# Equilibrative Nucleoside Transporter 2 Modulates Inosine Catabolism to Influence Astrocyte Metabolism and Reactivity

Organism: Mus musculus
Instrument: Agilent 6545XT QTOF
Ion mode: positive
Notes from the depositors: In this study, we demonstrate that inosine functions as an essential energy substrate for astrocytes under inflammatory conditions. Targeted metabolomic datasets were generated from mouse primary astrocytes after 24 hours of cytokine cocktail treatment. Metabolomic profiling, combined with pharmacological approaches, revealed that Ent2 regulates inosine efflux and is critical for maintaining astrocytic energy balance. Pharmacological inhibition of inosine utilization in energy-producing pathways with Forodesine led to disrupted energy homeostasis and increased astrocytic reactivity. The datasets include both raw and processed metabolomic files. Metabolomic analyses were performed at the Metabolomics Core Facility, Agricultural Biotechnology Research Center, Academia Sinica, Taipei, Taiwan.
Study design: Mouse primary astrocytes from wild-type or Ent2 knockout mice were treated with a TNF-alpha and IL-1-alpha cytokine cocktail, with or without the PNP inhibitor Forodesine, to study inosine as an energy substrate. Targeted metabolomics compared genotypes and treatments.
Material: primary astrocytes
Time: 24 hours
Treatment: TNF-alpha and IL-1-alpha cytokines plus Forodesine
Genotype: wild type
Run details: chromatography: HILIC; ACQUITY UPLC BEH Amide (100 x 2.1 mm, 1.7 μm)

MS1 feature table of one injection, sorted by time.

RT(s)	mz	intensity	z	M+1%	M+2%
112	118.122	6.1e2	-	-	-
112	101.060	5.7e2	-	-	-
112	157.169	5.6e2	-	-	-
112	183.102	4.2e2	-	-	-
112	123.117	3.9e2	-	-	-
112	447.344	3.6e2	-	-	-
112	376.183	8.1e2	-	-	-
112	290.123	5.6e2	-	-	-
112	299.015	5.2e2	-	-	-
112	102.091	3.9e2	-	-	-
112	157.134	3.9e2	-	-	-
112	180.101	3.5e2	-	-	-
112	158.027	3.3e2	-	-	-
113	272.185	1.1e3	-	-	-
113	253.061	8.0e2	-	-	-
113	129.102	7.2e2	-	-	-
113	427.377	6.8e2	-	-	-
113	352.044	6.4e2	-	-	-
113	55.054	5.5e2	-	-	-
113	195.138	5.1e2	-	-	-
113	189.072	4.4e2	-	-	-
113	435.284	3.8e2	-	-	-
113	85.065	3.6e2	-	-	-
113	213.068	1.2e3	-	-	-
113	80.948	9.8e2	-	-	-
113	159.059	9.2e2	-	-	-
113	96.922	7.4e2	-	-	-
113	139.075	6.3e2	-	-	-
113	330.057	6.2e2	-	-	-
113	240.101	5.2e2	-	-	-
113	120.019	4.7e2	-	-	-
113	88.022	4.2e2	-	-	-
113	82.945	4.1e2	-	-	-
113	228.194	3.8e2	-	-	-
113	141.092	3.8e2	-	-	-
113	98.920	3.5e2	-	-	-
114	94.041	1.2e3	-	-	-
114	399.346	1.1e3	-	-	-
114	239.015	9.5e2	-	-	-
114	183.996	8.8e2	-	-	-
114	181.999	8.7e2	-	-	-
114	91.054	8.6e2	-	-	-
114	115.086	8.3e2	-	-	-
114	391.284	7.2e2	-	-	-
114	425.362	6.9e2	-	-	-
114	225.035	6.6e2	-	-	-
114	112.895	6.6e2	-	-	-
114	99.055	6.1e2	-	-	-
114	207.025	5.9e2	-	-	-
114	169.086	5.4e2	-	-	-
114	116.053	4.9e2	-	-	-
114	343.005	4.9e2	-	-	-
114	155.108	3.1e2	-	-	-
114	118.065	1.4e3	-	-	-
114	141.010	1.3e3	-	-	-
114	444.056	1.2e3	-	-	-
114	165.010	9.5e2	-	-	-
114	183.021	7.9e2	-	-	-
114	185.165	5.1e2	-	-	-
115	446.052	1.3e3	-	-	-
115	713.065	1.0e3	-	-	-
115	71.037	1.0e3	-	-	-
115	711.068	9.4e2	-	-	-
115	715.061	8.3e2	-	-	-
115	448.050	7.8e2	-	-	-
115	497.058	5.4e2	-	-	-
115	709.070	4.4e2	-	-	-
115	442.058	4.0e2	-	-	-
115	717.059	4.0e2	-	-	-
115	389.056	3.6e2	-	-	-
115	391.053	1.1e3	-	-	-
115	499.056	9.5e2	-	-	-
115	501.053	6.0e2	-	-	-
116	393.050	1.0e3	-	-	-
116	395.047	4.8e2	-	-	-
116	554.056	3.9e2	-	-	-
116	339.048	3.9e2	-	-	-
116	552.059	3.8e2	-	-	-
116	1190.091	2.7e2	-	-	-
117	1194.086	5.8e2	-	-	-
117	551.059	4.1e2	-	-	-
118	126.037	6.0e2	-	-	-
118	553.057	4.2e2	-	-	-
119	1198.079	3.9e2	-	-	-
120	1192.088	5.2e2	-	-	-
122	1196.083	4.7e2	-	-	-
123	143.063	1.1e3	-	-	-
123	124.041	9.5e2	-	-	-
123	73.034	3.4e2	-	-	-
124	336.052	1.1e3	-	-	-
124	90.061	1.1e3	-	-	-
124	107.087	9.5e2	-	-	-
124	69.114	3.5e2	-	-	-
124	141.067	1.5e3	-	-	-
124	230.046	1.3e3	-	-	-
124	194.070	5.9e2	-	-	-
124	249.070	4.2e2	-	-	-
125	289.040	7.6e2	-	-	-
125	196.067	7.3e2	-	-	-
125	234.041	6.9e2	-	-	-
125	246.170	3.9e2	-	-	-
126	342.044	7.7e2	-	-	-
126	200.042	3.0e2	-	-	-
126	290.003	1.0e3	-	-	-
126	197.973	6.3e2	-	-	-
126	236.999	5.1e2	-	-	-
126	197.002	4.5e2	-	-	-
126	94.040	3.2e2	-	-	-
126	154.041	2.9e2	-	-	-
127	83.911	1.5e3	-	-	-
127	345.002	7.2e2	-	-	-
127	85.910	5.7e2	-	-	-
127	185.993	5.6e2	-	-	-
127	199.969	5.4e2	-	-	-
127	125.096	4.5e2	-	-	-
127	294.958	3.0e2	-	-	-
127	291.194	2.7e2	-	-	-
127	399.347	1.3e3	-	-	-
127	343.005	9.7e2	-	-	-
127	110.045	8.3e2	-	-	-
127	188.952	7.4e2	-	-	-
127	125.071	7.2e2	-	-	-
127	78.985	6.8e2	-	-	-
127	153.091	6.6e2	-	-	-
127	137.097	5.9e2	-	-	-
127	291.998	5.8e2	-	-	-
127	274.085	5.8e2	-	-	-
127	111.044	5.5e2	-	-	-
127	288.005	5.4e2	-	-	-
127	235.002	5.3e2	-	-	-
127	347.961	4.8e2	-	-	-
127	341.007	4.3e2	-	-	-
127	285.101	4.2e2	-	-	-
127	346.999	3.5e2	-	-	-
127	349.956	3.3e2	-	-	-
127	93.044	3.2e2	-	-	-
128	95.086	1.1e3	-	-	-
128	314.092	7.9e2	-	-	-
128	427.377	7.7e2	-	-	-
128	128.070	6.6e2	-	-	-
128	186.954	5.5e2	-	-	-
128	93.019	4.6e2	-	-	-
128	202.927	4.5e2	-	-	-
128	108.045	3.7e2	-	-	-
128	81.913	3.6e2	-	-	-
128	82.914	3.3e2	-	-	-
128	112.895	8.3e2	-	-	-
128	109.101	6.4e2	-	-	-
128	85.065	4.8e2	-	-	-
128	313.096	4.2e2	-	-	-
128	229.154	3.5e2	-	-	-
128	98.919	3.2e2	-	-	-
128	226.180	2.8e2	-	-	-
129	81.070	1.1e3	-	-	-
129	152.070	7.2e2	-	-	-
129	83.085	4.7e2	-	-	-
129	83.050	3.8e2	-	-	-
129	141.092	3.1e2	-	-	-
129	71.086	3.1e2	-	-	-
129	151.112	2.9e2	-	-	-
129	204.926	5.0e2	-	-	-
129	55.054	4.7e2	-	-	-
129	82.945	4.3e2	-	-	-
129	244.154	2.8e2	-	-	-
129	115.002	2.8e2	-	-	-
130	615.403	6.1e2	-	-	-
130	123.117	4.6e2	-	-	-
130	112.095	3.6e2	-	-	-
130	102.091	3.5e2	-	-	-
130	96.922	8.9e2	-	-	-
130	106.066	3.6e2	-	-	-
131	73.011	1.4e3	-	-	-
131	86.990	8.5e2	-	-	-
131	170.044	1.1e3	-	-	-
131	93.070	9.8e2	-	-	-
131	80.050	7.1e2	-	-	-
131	129.102	6.1e2	-	-	-
131	156.048	5.9e2	-	-	-
131	144.011	5.1e2	-	-	-
131	57.034	4.6e2	-	-	-
131	199.983	4.5e2	-	-	-
131	116.071	3.3e2	-	-	-
131	155.107	3.3e2	-	-	-
131	89.059	2.4e2	-	-	-
132	70.065	1.5e3	-	-	-
132	56.050	1.4e3	-	-	-
132	126.001	1.3e3	-	-	-
132	102.055	1.1e3	-	-	-
132	239.046	1.0e3	-	-	-
132	171.059	6.0e2	-	-	-
132	199.090	4.9e2	-	-	-
132	128.035	4.5e2	-	-	-
132	233.157	4.5e2	-	-	-
132	195.138	4.1e2	-	-	-
132	130.050	3.4e2	-	-	-
132	114.894	3.4e2	-	-	-
132	107.049	1.4e3	-	-	-
132	105.000	1.3e3	-	-	-
132	183.077	1.1e3	-	-	-
132	157.043	6.7e2	-	-	-
132	89.042	6.5e2	-	-	-
132	90.037	5.3e2	-	-	-
132	179.079	5.1e2	-	-	-
132	121.064	4.8e2	-	-	-
132	288.289	4.8e2	-	-	-
132	149.059	4.5e2	-	-	-
132	154.033	4.4e2	-	-	-
132	112.022	4.2e2	-	-	-
132	173.091	2.5e2	-	-	-
133	80.948	1.0e3	-	-	-
133	85.028	9.2e2	-	-	-
133	239.186	7.2e2	-	-	-
133	210.050	5.7e2	-	-	-
133	243.041	4.6e2	-	-	-
133	152.107	3.6e2	-	-	-
133	226.108	3.3e2	-	-	-
133	74.060	3.1e2	-	-	-
133	96.045	3.1e2	-	-	-
133	297.154	5.5e2	-	-	-
133	190.016	4.2e2	-	-	-
134	110.035	1.3e3	-	-	-
134	79.054	1.1e3	-	-	-
134	131.049	9.0e2	-	-	-
134	127.075	6.5e2	-	-	-
134	141.101	3.2e2	-	-	-
134	105.070	3.2e2	-	-	-
134	151.087	3.0e2	-	-	-
134	119.035	4.5e2	-	-	-
134	269.088	4.1e2	-	-	-
134	237.194	4.1e2	-	-	-
134	235.021	3.6e2	-	-	-
134	393.286	3.2e2	-	-	-
135	135.030	1.5e3	-	-	-
135	147.988	1.1e3	-	-	-
135	146.060	1.0e3	-	-	-
135	153.059	7.2e2	-	-	-
135	139.075	6.7e2	-	-	-
135	168.065	1.1e3	-	-	-
135	114.066	1.1e3	-	-	-
135	139.051	9.2e2	-	-	-
135	205.097	8.7e2	-	-	-
135	130.065	5.5e2	-	-	-
135	249.061	3.9e2	-	-	-
135	257.068	3.6e2	-	-	-
135	372.007	3.4e2	-	-	-
136	242.126	1.0e3	-	-	-
136	247.074	9.1e2	-	-	-
136	144.080	5.7e2	-	-	-
136	117.058	3.5e2	-	-	-
136	449.358	3.4e2	-	-	-
136	112.090	3.4e2	-	-	-
136	132.080	1.3e3	-	-	-
136	159.028	1.2e3	-	-	-
136	95.060	9.0e2	-	-	-
136	253.075	8.4e2	-	-	-
136	240.043	7.5e2	-	-	-
136	227.094	5.1e2	-	-	-
136	118.066	4.4e2	-	-	-
136	196.053	4.2e2	-	-	-
136	136.075	4.0e2	-	-	-
136	303.010	3.2e2	-	-	-
136	226.180	3.0e2	-	-	-
137	421.328	6.7e2	-	-	-
137	160.095	5.3e2	-	-	-
137	156.077	5.1e2	-	-	-
137	227.096	4.7e2	-	-	-
137	94.065	4.3e2	-	-	-
137	141.091	3.9e2	-	-	-
137	169.133	3.8e2	-	-	-
137	101.060	6.6e2	-	-	-
137	155.070	5.5e2	-	-	-
137	108.044	3.4e2	-	-	-
137	151.113	3.2e2	-	-	-
138	174.038	1.3e3	-	-	-
138	225.131	6.1e2	-	-	-
138	124.086	5.2e2	-	-	-
138	74.096	4.3e2	-	-	-
138	180.102	1.0e3	-	-	-
138	223.977	9.2e2	-	-	-
138	82.065	7.8e2	-	-	-
138	182.081	5.2e2	-	-	-
138	337.141	3.0e2	-	-	-
138	211.135	2.7e2	-	-	-
139	111.080	7.7e2	-	-	-
139	113.115	3.9e2	-	-	-
139	88.039	3.3e2	-	-	-
139	149.096	2.7e2	-	-	-
139	355.117	1.2e3	-	-	-
139	109.064	6.4e2	-	-	-
139	82.998	3.5e2	-	-	-
139	170.081	3.3e2	-	-	-
139	150.112	2.6e2	-	-	-
139	184.180	2.6e2	-	-	-
140	358.135	6.0e2	-	-	-
140	183.102	5.2e2	-	-	-
140	154.086	4.2e2	-	-	-
140	135.081	3.9e2	-	-	-
140	125.096	3.8e2	-	-	-
140	167.107	8.9e2	-	-	-
140	395.089	7.2e2	-	-	-
140	326.091	6.4e2	-	-	-
140	173.074	4.8e2	-	-	-
140	215.138	4.7e2	-	-	-
140	359.126	4.6e2	-	-	-
140	413.265	3.1e2	-	-	-
140	165.054	2.6e2	-	-	-
141	204.116	1.4e3	-	-	-
141	123.081	1.2e3	-	-	-
141	176.065	4.0e2	-	-	-
141	447.344	3.8e2	-	-	-
141	303.185	1.4e3	-	-	-
141	306.049	1.1e3	-	-	-
141	202.180	6.8e2	-	-	-
142	100.040	1.1e3	-	-	-
142	250.080	1.0e3	-	-	-
142	228.098	1.0e3	-	-	-
142	168.011	9.5e2	-	-	-
142	219.043	7.6e2	-	-	-
142	101.071	7.3e2	-	-	-
142	98.006	6.9e2	-	-	-
142	173.037	5.5e2	-	-	-
142	118.122	5.4e2	-	-	-
142	102.001	5.1e2	-	-	-
142	102.055	4.7e2	-	-	-
142	162.021	4.1e2	-	-	-
142	377.184	3.8e2	-	-	-
142	267.040	2.9e2	-	-	-
142	172.181	2.3e2	-	-	-
142	246.067	1.4e3	-	-	-
142	213.032	8.3e2	-	-	-
142	222.085	7.9e2	-	-	-
142	266.074	7.4e2	-	-	-
142	324.006	5.1e2	-	-	-
142	247.056	5.0e2	-	-	-
142	322.022	5.0e2	-	-	-
142	216.080	4.0e2	-	-	-
142	188.037	3.9e2	-	-	-
142	308.046	3.7e2	-	-	-
142	183.080	3.5e2	-	-	-
143	126.001	4.1e2	-	-	-
143	210.111	3.6e2	-	-	-
143	103.039	3.2e2	-	-	-
143	109.076	1.2e3	-	-	-
143	159.059	7.1e2	-	-	-
143	111.055	4.8e2	-	-	-
143	137.097	4.2e2	-	-	-
143	102.091	3.5e2	-	-	-
143	292.096	3.5e2	-	-	-
143	261.174	2.5e2	-	-	-
144	128.016	1.2e3	-	-	-
144	223.020	9.9e2	-	-	-
144	124.076	6.5e2	-	-	-
144	117.110	4.5e2	-	-	-
144	251.982	4.4e2	-	-	-
144	108.081	4.1e2	-	-	-
144	197.176	3.9e2	-	-	-
144	209.102	3.5e2	-	-	-
144	128.126	2.8e2	-	-	-
144	226.107	2.6e2	-	-	-
144	163.096	2.5e2	-	-	-
144	98.975	1.3e3	-	-	-
144	90.055	9.8e2	-	-	-
144	152.070	7.9e2	-	-	-
144	95.024	6.6e2	-	-	-
144	231.083	5.5e2	-	-	-
144	184.097	5.3e2	-	-	-
144	196.143	2.9e2	-	-	-
144	121.064	2.8e2	-	-	-
145	202.106	9.0e2	-	-	-
145	115.076	6.3e2	-	-	-
145	87.044	3.9e2	-	-	-
145	130.086	3.8e2	-	-	-
145	124.025	3.8e2	-	-	-
145	130.142	8.0e2	-	-	-
145	113.058	7.5e2	-	-	-
145	193.121	4.7e2	-	-	-
145	108.044	3.3e2	-	-	-
145	89.059	3.1e2	-	-	-
145	304.898	3.1e2	-	-	-
146	100.076	1.1e3	-	-	-
146	160.901	5.3e2	-	-	-
146	157.169	5.2e2	-	-	-
146	269.161	4.2e2	-	-	-
147	144.927	1.4e3	-	-	-
147	143.027	5.0e2	-	-	-
147	229.063	3.5e2	-	-	-
147	110.060	2.7e2	-	-	-
149	292.096	6.5e2	-	-	-
149	209.053	6.2e2	-	-	-
149	156.029	4.5e2	-	-	-
149	233.058	3.2e2	-	-	-
149	393.285	3.2e2	-	-	-
149	172.181	3.1e2	-	-	-
149	69.070	1.1e3	-	-	-
149	233.014	7.6e2	-	-	-
149	162.013	5.1e2	-	-	-
149	169.061	4.4e2	-	-	-
149	243.133	3.1e2	-	-	-
150	129.010	1.3e3	-	-	-
150	85.084	1.2e3	-	-	-
